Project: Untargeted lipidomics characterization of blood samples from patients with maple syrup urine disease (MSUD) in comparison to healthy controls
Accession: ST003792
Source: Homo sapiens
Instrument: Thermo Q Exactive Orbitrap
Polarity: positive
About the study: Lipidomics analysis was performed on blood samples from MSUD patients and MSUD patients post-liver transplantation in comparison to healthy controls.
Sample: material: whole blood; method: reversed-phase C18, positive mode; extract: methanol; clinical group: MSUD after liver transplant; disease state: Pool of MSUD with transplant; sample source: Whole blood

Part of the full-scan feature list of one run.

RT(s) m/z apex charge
213 195.1380 4.4e4 -
214 523.4722 3.3e5 -
214 910.7830 3.1e5 -
214 526.4311 2.8e5 -
214 149.0234 2.4e5 -
214 472.4356 1.7e5 -
214 478.3320 1.3e5 -
214 377.3260 8.0e4 -
214 231.1593 5.3e4 -
215 984.8901 2.9e5 -
215 971.8816 2.5e5 -
215 166.1591 1.8e5 -
215 184.1697 1.7e5 -
215 218.9439 1.6e5 -
215 790.5889 1.1e5 -
215 172.1333 1.1e5 -
215 184.1890 7.5e4 -
215 137.0962 6.7e4 -
215 228.1597 6.6e4 -
215 170.1177 4.8e4 -
216 252.2280 3.3e5 -
216 213.1905 3.0e5 -
216 266.2435 3.0e5 -
216 147.1168 2.5e5 -
216 543.4554 2.5e5 1
216 243.2106 2.2e5 -
216 238.2123 2.0e5 -
216 473.3769 1.8e5 -
216 215.1794 1.6e5 -
216 464.3163 1.5e5 -
216 259.2418 1.3e5 -
216 287.2730 1.3e5 -
216 203.1795 1.3e5 -
216 253.2404 1.2e5 -
216 135.1168 1.2e5 -
216 455.3872 1.2e5 -
216 149.1324 1.1e5 -
216 181.1699 7.4e4 -
216 548.4676 7.0e4 -
216 198.1490 6.7e4 -
216 326.2534 6.1e4 -
216 196.1334 6.1e4 -
216 315.2311 6.0e4 -
216 329.2467 6.0e4 -
216 144.1383 4.8e4 -
218 161.1324 3.0e5 -
218 197.2013 2.6e5 -
218 152.1435 2.3e5 -
218 175.1481 2.0e5 -
218 131.1626 1.7e5 -
218 138.1278 1.7e5 -
218 257.2262 1.6e5 -
218 269.1859 1.3e5 -
218 571.4601 1.1e5 -
218 229.1949 9.5e4 -
218 550.4679 9.1e4 -
218 133.1012 8.1e4 -
218 508.4573 7.8e4 -
218 615.4868 6.6e4 -
218 858.6505 6.3e4 -
218 280.1625 5.5e4 -
218 366.3734 4.2e4 -
219 605.5489 3.0e5 -
219 482.4052 3.0e5 -
219 141.1387 2.8e5 -
219 949.8951 2.0e5 -
219 198.1854 1.9e5 -
219 393.2900 1.5e5 -
219 212.2011 1.3e5 -
219 169.0860 1.2e5 -
219 158.1541 1.1e5 -
219 136.1122 1.1e5 -
219 300.9462 1.1e5 -
219 327.0081 1.0e5 -
219 433.3314 9.6e4 -
219 527.4349 9.5e4 -
219 171.1018 8.9e4 -
219 366.9755 7.5e4 -
219 464.4313 7.4e4 -
219 168.1748 7.2e4 -
219 154.1591 7.0e4 -
219 163.0754 6.7e4 -
220 894.8432 1.5e5 -
220 313.1434 9.7e4 -
220 415.2116 8.3e4 -
220 153.0911 6.2e4 -
222 429.3727 3.0e5 1
222 238.0931 7.9e4 -
223 432.2385 3.3e4 -
223 210.0844 3.1e4 -
223 441.3941 3.0e4 -
223 141.0911 2.7e4 -
224 157.0862 2.9e4 -
224 627.2364 2.2e4 -
226 369.1251 2.8e4 -
226 234.1339 2.4e4 -
226 776.2718 2.3e4 -
226 203.0917 2.1e4 -
226 310.3107 2.1e4 -
227 964.9234 8.4e4 -
227 700.5730 3.9e4 -
227 664.4571 3.7e4 -
227 359.2444 3.2e4 -
227 455.4096 3.1e4 -
227 209.1175 3.0e4 -
227 562.9295 2.9e4 -
227 289.2739 2.8e4 -
227 413.3628 2.7e4 -
227 399.3262 2.6e4 -
227 199.0967 2.6e4 -
227 237.1488 2.5e4 -
227 465.3196 2.4e4 -
227 478.3713 2.3e4 -
227 199.1695 2.3e4 -
227 612.9846 2.1e4 -
227 669.1805 2.0e4 -
228 427.3783 4.1e4 -
228 155.1068 3.2e4 -
228 430.2441 2.6e4 -
228 349.2377 2.5e4 -
228 304.1756 2.4e4 -
228 193.1225 2.2e4 -
228 271.1541 2.1e4 -
229 269.1752 2.1e4 -
231 186.1126 1.0e5 -
231 277.1282 2.1e4 -
231 156.1022 2.0e4 -
232 514.3768 4.3e4 -
232 470.3506 4.2e4 -
232 492.3669 3.5e4 -
232 558.4028 3.1e4 -
232 580.4171 2.8e4 -
232 672.5421 2.3e4 -
235 557.4720 2.5e4 -
235 258.1335 2.4e4 -
235 461.3633 2.4e4 -
235 480.9267 2.4e4 -
235 595.4975 2.3e4 -
235 352.3213 2.2e4 -
235 922.6667 2.0e4 -
235 425.3626 1.7e4 -
236 486.3727 6.2e4 -
236 394.2227 3.4e4 -
236 536.3903 3.3e4 -
236 232.1546 2.9e4 -
236 244.1910 2.7e4 -
236 632.4369 1.9e4 -
237 547.3607 2.0e4 -
239 385.3314 2.1e4 -
239 218.1390 2.1e4 -
240 473.3607 2.4e4 -
240 348.2019 1.9e4 -
240 311.1042 1.9e4 -
240 208.1334 1.7e4 -
240 811.7569 1.6e4 -
241 458.3410 6.6e4 -
241 444.3262 2.3e4 -
243 451.3615 2.1e4 -
244 316.1942 2.9e4 -
244 253.1911 2.7e4 -
244 500.3889 2.2e4 -
244 326.3783 1.7e4 -
245 212.1970 2.6e4 -
245 646.4542 1.9e4 -
245 399.2510 1.7e4 -
247 345.2288 3.2e4 -
247 203.0918 2.4e4 -
247 364.2568 2.2e4 -
248 248.1495 2.4e4 -
249 168.1021 2.0e5 -
249 503.4160 2.6e4 -
249 496.4211 2.6e4 -
249 198.1127 2.0e4 -
249 144.1749 2.0e4 -
249 576.3747 1.8e4 -
249 223.1696 1.6e4 -
250 240.2281 3.3e4 -
250 241.1802 2.0e4 -
250 140.1071 1.7e4 -
252 477.3696 3.4e4 -
252 299.2583 2.7e4 -
252 385.3322 2.2e4 -
252 387.1807 2.1e4 -
252 756.6352 2.1e4 -
252 151.1120 1.7e4 -
252 202.1076 1.7e4 -
253 358.2413 9.7e4 -
253 472.3571 8.6e4 -
253 450.3583 6.1e4 -
253 429.2896 5.5e4 -
253 399.3472 3.4e4 -
253 215.1645 3.1e4 -
253 444.4051 2.9e4 -
253 791.5926 2.9e4 -
253 169.1225 2.3e4 -
253 193.1226 2.3e4 -
253 211.1807 2.2e4 -
253 228.2099 2.2e4 -
253 424.3638 2.1e4 -
253 182.1422 2.0e4 -
